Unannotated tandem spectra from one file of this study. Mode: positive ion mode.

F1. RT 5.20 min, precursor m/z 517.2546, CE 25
minor [≤ 8 %]:
390.7267,412.2357,429.7488,452.2527,452.7553,465.2515
moderate [8–33 %]:
399.7318,411.7384,421.2462,464.7543
major [> 33 %]:
420.7430,464.2596,473.2642,473.7653

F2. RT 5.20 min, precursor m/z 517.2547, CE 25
minor [≤ 8 %]:
225.0070,341.0176,402.9999,452.2556
moderate [8–33 %]:
178.2284,384.9886,399.7333,421.2447,464.2609,464.7528,465.2525
major [> 33 %]:
420.7436,473.2646,473.7661

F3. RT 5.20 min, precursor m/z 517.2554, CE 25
minor [≤ 8 %]:
341.0553,403.0012,452.2551,455.7488,465.2532
moderate [8–33 %]:
384.9904,399.7336,411.7402,421.2453,464.2632,464.7567
major [> 33 %]:
420.7438,473.2655,473.7670

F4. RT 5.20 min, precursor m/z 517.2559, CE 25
minor [≤ 8 %]:
341.0569,354.8105,386.9910
moderate [8–33 %]:
384.9900,399.7341,400.2339,411.7388,421.2473,464.2596,464.7554,465.2556
major [> 33 %]:
420.7441,473.2662,473.7672

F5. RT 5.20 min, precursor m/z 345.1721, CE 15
minor [≤ 8 %]:
272.8314,287.1690,290.1591,295.1787,310.1768,327.0352,330.8430,333.1656
moderate [8–33 %]:
169.0971,286.8349,309.8417,318.8365
major [> 33 %]:
315.8454,316.1796

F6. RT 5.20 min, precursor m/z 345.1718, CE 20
minor [≤ 8 %]:
169.0975,266.0233,272.8317,295.1785,328.2046
moderate [8–33 %]:
280.8317,287.1698,290.1595,309.8425,310.1761,318.8364
major [> 33 %]:
286.8352,315.8459,316.1801

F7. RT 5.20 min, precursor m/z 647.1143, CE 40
minor [≤ 8 %]:
133.1126,161.8818,221.0334,301.0240
moderate [8–33 %]:
167.0021,245.0336,255.0184,273.0290,283.0128,295.0496,313.0594
major [> 33 %]:
185.0125,203.0231,227.0231

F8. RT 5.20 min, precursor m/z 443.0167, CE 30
minor [≤ 8 %]:
172.9423,257.0697,301.0596,310.9382
moderate [8–33 %]:
186.9909,205.0014,207.0536,212.9703,230.9810,268.9997,283.0488,287.0107
major [> 33 %]:
171.0324,189.0430

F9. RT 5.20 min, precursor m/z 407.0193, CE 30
minor [≤ 8 %]:
70.0654,126.0554,196.9544,213.1237,214.9650,225.0078,310.1767
moderate [8–33 %]:
243.0181,261.0285,267.0294,303.0505
major [> 33 %]:
285.0399

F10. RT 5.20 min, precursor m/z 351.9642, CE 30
minor [≤ 8 %]:
143.0002,168.9796,172.9417,179.0215,190.9524,194.9237,248.9912
moderate [8–33 %]:
161.0109,176.0695,212.9697
major [> 33 %]:
186.9903,205.0011,223.0116,230.9805

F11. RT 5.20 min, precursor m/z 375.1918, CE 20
major [> 33 %]:
375.1918

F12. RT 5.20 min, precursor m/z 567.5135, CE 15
minor [≤ 8 %]:
286.1394
moderate [8–33 %]:
70.0653,189.0872,310.1763,563.0105,563.5103,563.7597
major [> 33 %]:
563.2602,567.5129

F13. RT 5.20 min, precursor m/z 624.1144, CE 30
minor [≤ 8 %]:
208.0282,341.0809,403.0815
moderate [8–33 %]:
226.0387,234.0074,354.0286,372.0393,377.1022,385.0709,447.0714
major [> 33 %]:
252.0180,270.0286,359.0916,429.0607

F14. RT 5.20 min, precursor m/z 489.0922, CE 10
minor [≤ 8 %]:
180.0882,181.0916,325.0231,331.0706,343.0339,379.0553,429.0482
major [> 33 %]:
313.0599,361.0445,489.0918

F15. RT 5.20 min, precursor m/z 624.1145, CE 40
minor [≤ 8 %]:
341.0813,346.0603,372.0394,377.1023,429.0608
moderate [8–33 %]:
234.0077,244.0495,328.0496,354.0289,359.0918
major [> 33 %]:
208.0284,226.0389,252.0182,270.0288

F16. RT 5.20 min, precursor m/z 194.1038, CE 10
major [> 33 %]:
194.1039

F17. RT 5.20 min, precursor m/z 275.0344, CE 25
minor [≤ 8 %]:
134.0604,179.0019,197.1158,249.0233
moderate [8–33 %]:
197.0125,234.0078,244.0497
major [> 33 %]:
208.0285,226.0391,252.0184,270.0289

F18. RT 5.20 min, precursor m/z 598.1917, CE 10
minor [≤ 8 %]:
422.0614
major [> 33 %]:
598.1915

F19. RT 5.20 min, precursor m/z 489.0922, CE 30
minor [≤ 8 %]:
255.0179,283.0129,301.0232
moderate [8–33 %]:
180.0882,185.0123,221.0333,227.0229,245.0335,273.0284,281.0333,331.0702
major [> 33 %]:
203.0229,313.0596

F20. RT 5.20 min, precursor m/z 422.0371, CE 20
minor [≤ 8 %]:
245.0073,246.0753
moderate [8–33 %]:
246.1126,281.9936,342.0858
major [> 33 %]:
246.0048,264.0154,362.0049

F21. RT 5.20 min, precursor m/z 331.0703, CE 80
minor [≤ 8 %]:
70.0653,161.0122,175.0279,177.0436,185.0123,203.0228
major [> 33 %]:
56.9649,139.0068,141.0224,157.0174,159.0330

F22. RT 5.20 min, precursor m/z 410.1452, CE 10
moderate [8–33 %]:
234.1128
major [> 33 %]:
410.1447

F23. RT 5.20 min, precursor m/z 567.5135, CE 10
minor [≤ 8 %]:
178.2252,563.0104,563.5100,563.7585
moderate [8–33 %]:
563.2608
major [> 33 %]:
567.5127

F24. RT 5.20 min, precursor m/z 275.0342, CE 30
minor [≤ 8 %]:
134.0602,215.0229
moderate [8–33 %]:
179.0017,197.0123,244.0495,252.0182,270.0288
major [> 33 %]:
208.0283,226.0389

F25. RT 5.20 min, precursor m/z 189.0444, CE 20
moderate [8–33 %]:
100.9913,121.9730,137.0125,145.0175,147.0255,161.0125,161.0523,171.0331,176.9858,181.0387
major [> 33 %]:
56.9651,119.0019,163.0281,189.0437

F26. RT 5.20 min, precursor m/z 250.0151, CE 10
minor [≤ 8 %]:
180.9933,199.0032,205.9903,220.0040,222.0192
moderate [8–33 %]:
245.0096
major [> 33 %]:
226.9990,250.0153

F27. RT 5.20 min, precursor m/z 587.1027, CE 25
minor [≤ 8 %]:
208.9987,224.0009,253.9963,292.0120
moderate [8–33 %]:
260.0069,296.0070,298.0226,308.0070,366.0123,402.0335
major [> 33 %]:
226.0013,268.0120,280.0121,384.0232

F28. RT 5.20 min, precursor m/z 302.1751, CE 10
minor [≤ 8 %]:
127.0382
major [> 33 %]:
302.1751

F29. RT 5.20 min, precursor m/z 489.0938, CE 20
minor [≤ 8 %]:
252.0185,270.0293,294.0406,385.0711,404.0470
moderate [8–33 %]:
360.0524,447.0718
major [> 33 %]:
429.0612

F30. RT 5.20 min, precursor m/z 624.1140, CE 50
minor [≤ 8 %]:
179.0015,190.0175,215.0226,234.0073,328.0492
moderate [8–33 %]:
197.0120,244.0491,270.0284
major [> 33 %]:
208.0280,226.0386,252.0179

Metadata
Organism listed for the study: Homo sapiens
Title: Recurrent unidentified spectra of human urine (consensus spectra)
